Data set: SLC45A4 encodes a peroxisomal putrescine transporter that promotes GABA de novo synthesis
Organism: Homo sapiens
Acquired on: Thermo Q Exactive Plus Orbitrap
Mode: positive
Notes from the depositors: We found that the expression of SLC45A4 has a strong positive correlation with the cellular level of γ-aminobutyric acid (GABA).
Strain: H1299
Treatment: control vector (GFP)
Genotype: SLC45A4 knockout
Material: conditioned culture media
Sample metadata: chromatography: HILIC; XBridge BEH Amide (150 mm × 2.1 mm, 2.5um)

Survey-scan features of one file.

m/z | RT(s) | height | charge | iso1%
552.911 | 73 | 6.3e5 | 1 | 19
597.912 | 73 | 3.0e5 | - | -
360.363 | 73 | 1.4e6 | 1 | 27
620.437 | 73 | 1.1e6 | 1 | 31
664.462 | 73 | 9.4e5 | 1 | 35
708.489 | 73 | 4.8e5 | 1 | 44
752.516 | 73 | 3.0e5 | 1 | 46
332.331 | 74 | 2.5e6 | 1 | 26
288.290 | 75 | 5.2e5 | - | -
304.300 | 75 | 4.4e5 | 1 | 19
313.322 | 76 | 3.3e6 | 1 | 20
537.879 | 78 | 9.9e5 | - | -
614.939 | 78 | 2.8e5 | 1 | 22
697.454 | 79 | 2.8e5 | 2 | 68
675.440 | 79 | 2.7e5 | 2 | 63
719.466 | 80 | 2.5e5 | 2 | 67
628.383 | 82 | 3.2e5 | 2 | 72
650.396 | 82 | 3.3e5 | 2 | 63
584.357 | 82 | 2.9e5 | - | -
606.370 | 83 | 3.4e5 | 1 | 24
562.344 | 84 | 2.8e5 | 1 | 23
222.055 | 84 | 1.3e6 | 1 | 9
206.078 | 85 | 4.0e5 | - | -
181.029 | 86 | 9.7e6 | 1 | 7
165.051 | 86 | 3.2e6 | 1 | 12
241.050 | 87 | 1.7e6 | - | -
222.005 | 87 | 9.7e5 | - | -
225.072 | 87 | 5.0e5 | - | -
184.046 | 87 | 3.7e5 | - | -
200.023 | 87 | 2.0e6 | - | -
140.002 | 87 | 1.7e6 | 1 | 5
199.039 | 87 | 3.4e5 | - | -
180.979 | 87 | 2.7e5 | - | -
175.001 | 88 | 8.8e5 | 1 | 5
104.993 | 88 | 7.2e5 | - | -
146.165 | 89 | 5.3e5 | - | -
173.079 | 89 | 5.0e5 | - | -
203.223 | 89 | 3.8e5 | - | -
160.076 | 89 | 3.7e5 | - | -
217.105 | 89 | 5.6e5 | 1 | 9
194.118 | 89 | 3.4e5 | - | -
119.090 | 89 | 3.2e5 | - | -
176.140 | 90 | 7.0e5 | - | -
214.988 | 94 | 3.1e5 | - | -
588.959 | 101 | 7.6e5 | - | -
554.906 | 102 | 1.5e7 | 1 | 19
571.933 | 102 | 1.4e7 | 1 | 21
537.879 | 102 | 3.9e6 | 1 | 19
578.906 | 102 | 2.9e6 | - | -
552.911 | 102 | 2.9e6 | 1 | 18
569.937 | 102 | 2.7e6 | 1 | 18
614.939 | 102 | 1.2e6 | 1 | 21
597.912 | 102 | 1.1e6 | 1 | 20
595.934 | 102 | 8.0e5 | 1 | 20
535.883 | 102 | 7.6e5 | 1 | 15
576.911 | 102 | 5.8e5 | 1 | 18
619.882 | 102 | 4.8e5 | 1 | 24
579.908 | 104 | 6.3e5 | 1 | 25
554.906 | 113 | 5.4e6 | 1 | 18
537.879 | 113 | 1.6e6 | - | -
578.906 | 113 | 1.5e6 | 1 | 22
552.911 | 113 | 1.0e6 | - | -
569.937 | 113 | 6.3e5 | - | -
597.912 | 113 | 4.6e5 | - | -
614.939 | 113 | 3.3e5 | - | -
576.911 | 113 | 2.7e5 | 1 | 22
277.128 | 113 | 5.5e5 | - | -
361.222 | 114 | 2.5e6 | 1 | 19
378.249 | 114 | 3.7e6 | 1 | 20
288.290 | 114 | 3.8e5 | - | -
383.204 | 116 | 1.1e6 | - | -
242.079 | 116 | 5.9e5 | 1 | 12
208.170 | 116 | 5.2e5 | - | -
251.185 | 116 | 5.1e5 | - | -
244.094 | 116 | 4.8e5 | - | -
294.155 | 116 | 4.1e5 | - | -
274.274 | 116 | 3.1e5 | 1 | 17
210.170 | 116 | 2.9e5 | - | -
385.091 | 116 | 2.5e5 | - | -
225.052 | 117 | 4.4e5 | 1 | 10
114.092 | 117 | 7.9e5 | - | -
117.103 | 117 | 3.2e5 | - | -
193.144 | 117 | 7.7e5 | 1 | 11
227.068 | 117 | 4.0e5 | 1 | 11
215.126 | 117 | 3.1e5 | - | -
160.062 | 118 | 2.5e5 | - | -
193.002 | 118 | 4.1e5 | - | -
219.134 | 118 | 4.0e5 | - | -
204.052 | 118 | 3.3e5 | - | -
554.906 | 119 | 1.9e6 | 1 | 19
571.932 | 119 | 1.1e6 | 1 | 20
203.068 | 119 | 6.5e5 | 1 | 9
263.160 | 119 | 6.0e5 | 1 | 11
537.879 | 119 | 6.0e5 | - | -
578.906 | 119 | 5.4e5 | 1 | 21
552.911 | 119 | 3.5e5 | 1 | 17
310.201 | 119 | 8.3e5 | 1 | 29
244.264 | 119 | 4.1e5 | 1 | 15
307.187 | 119 | 4.0e5 | - | -
560.328 | 119 | 2.9e5 | 1 | 32
230.248 | 119 | 2.9e5 | - | -
522.356 | 119 | 2.7e5 | 1 | 30
309.127 | 119 | 1.2e7 | 1 | 16
169.134 | 119 | 2.7e6 | 1 | 10
344.228 | 119 | 1.3e6 | 1 | 14
432.281 | 119 | 8.3e5 | 1 | 19
496.340 | 119 | 6.3e5 | 1 | 25
520.333 | 119 | 6.1e5 | 1 | 25
564.360 | 119 | 4.9e5 | - | -
524.372 | 119 | 4.0e5 | 1 | 26
608.386 | 119 | 3.5e5 | 1 | 26
205.147 | 119 | 3.4e5 | - | -
516.302 | 119 | 3.0e5 | - | -
604.354 | 119 | 2.9e5 | - | -
138.091 | 119 | 2.8e5 | - | -
314.181 | 119 | 2.7e5 | - | -
351.213 | 119 | 2.7e5 | - | -
648.380 | 119 | 2.6e5 | 1 | 37
270.155 | 119 | 2.6e5 | - | -
123.056 | 120 | 2.6e6 | 1 | 6
130.159 | 120 | 1.1e6 | 1 | 9
156.138 | 120 | 3.0e5 | - | -
195.123 | 120 | 3.1e6 | 1 | 9
300.202 | 120 | 1.6e6 | 1 | 13
256.176 | 120 | 1.4e6 | 1 | 11
239.149 | 120 | 1.3e6 | 1 | 11
388.254 | 120 | 9.3e5 | - | -
367.180 | 120 | 7.5e5 | 1 | 18
476.307 | 120 | 6.9e5 | 1 | 24
202.084 | 120 | 5.2e5 | - | -
311.123 | 120 | 5.0e5 | - | -
230.079 | 120 | 3.8e5 | - | -
283.175 | 120 | 3.3e5 | - | -
331.109 | 121 | 8.4e5 | 1 | 18
212.149 | 121 | 6.1e5 | 1 | 10
217.105 | 121 | 5.7e5 | - | -
124.087 | 121 | 4.3e5 | - | -
202.180 | 122 | 7.3e5 | 1 | 13
173.079 | 122 | 5.1e5 | 1 | 7
200.023 | 130 | 3.7e5 | - | -
222.005 | 132 | 2.6e5 | - | -
554.906 | 133 | 6.6e6 | 1 | 19
571.933 | 133 | 5.4e6 | 1 | 18
537.879 | 133 | 1.8e6 | 1 | 19
578.906 | 133 | 1.5e6 | 1 | 21
552.911 | 133 | 1.2e6 | 1 | 17
569.937 | 133 | 9.5e5 | 1 | 16
614.939 | 133 | 6.1e5 | 1 | 21
597.912 | 133 | 5.6e5 | 1 | 24
576.911 | 133 | 2.8e5 | 1 | 15
214.988 | 133 | 2.7e5 | - | -
588.959 | 133 | 2.6e5 | 1 | 19
562.344 | 133 | 2.5e5 | - | -
606.370 | 134 | 2.6e5 | 2 | 62
241.050 | 135 | 3.7e5 | - | -
535.884 | 138 | 3.3e5 | 1 | 18
170.081 | 140 | 5.8e6 | 1 | 9
152.071 | 140 | 3.1e5 | - | -
168.066 | 151 | 4.4e5 | - | -
137.046 | 167 | 5.1e5 | - | -
597.912 | 173 | 5.1e5 | - | -
576.911 | 173 | 2.8e5 | 1 | 16
200.005 | 177 | 4.1e5 | - | -
175.001 | 177 | 3.9e5 | - | -
202.994 | 177 | 3.4e5 | - | -
139.988 | 177 | 2.9e5 | - | -
112.051 | 188 | 1.0e6 | 1 | 5
204.052 | 188 | 4.0e5 | 1 | 10
231.063 | 188 | 5.4e5 | 1 | 9
186.062 | 188 | 6.7e5 | 1 | 6
144.041 | 188 | 3.2e5 | - | -
554.906 | 190 | 9.6e6 | 1 | 19
571.933 | 190 | 8.0e6 | 1 | 20
537.879 | 190 | 2.6e6 | 1 | 19
578.906 | 190 | 2.2e6 | 1 | 22
552.911 | 190 | 1.9e6 | 1 | 16
569.937 | 190 | 1.6e6 | 1 | 16
597.913 | 190 | 5.4e5 | 1 | 19
614.939 | 190 | 5.3e5 | 1 | 21
535.884 | 190 | 4.9e5 | 1 | 15
576.911 | 190 | 4.4e5 | 1 | 18
595.934 | 190 | 3.6e5 | 1 | 25
588.959 | 190 | 3.4e5 | 1 | 20
711.070 | 195 | 8.1e5 | 1 | 16
717.061 | 195 | 4.3e5 | 1 | 9
713.067 | 196 | 1.0e6 | - | -
571.933 | 199 | 9.4e6 | 1 | 19
552.911 | 199 | 2.1e6 | - | -
715.064 | 199 | 7.8e5 | - | -
576.911 | 199 | 4.9e5 | - | -
709.073 | 199 | 4.1e5 | - | -
555.908 | 199 | 2.3e6 | - | -
569.937 | 199 | 1.8e6 | 1 | 18
591.938 | 199 | 4.9e5 | 1 | 28
588.959 | 199 | 4.4e5 | - | -
595.934 | 199 | 4.2e5 | 1 | 21
574.912 | 199 | 3.5e5 | 1 | 31
556.910 | 201 | 4.9e5 | - | -
573.936 | 201 | 4.4e5 | 1 | 15
553.914 | 201 | 3.6e5 | - | -
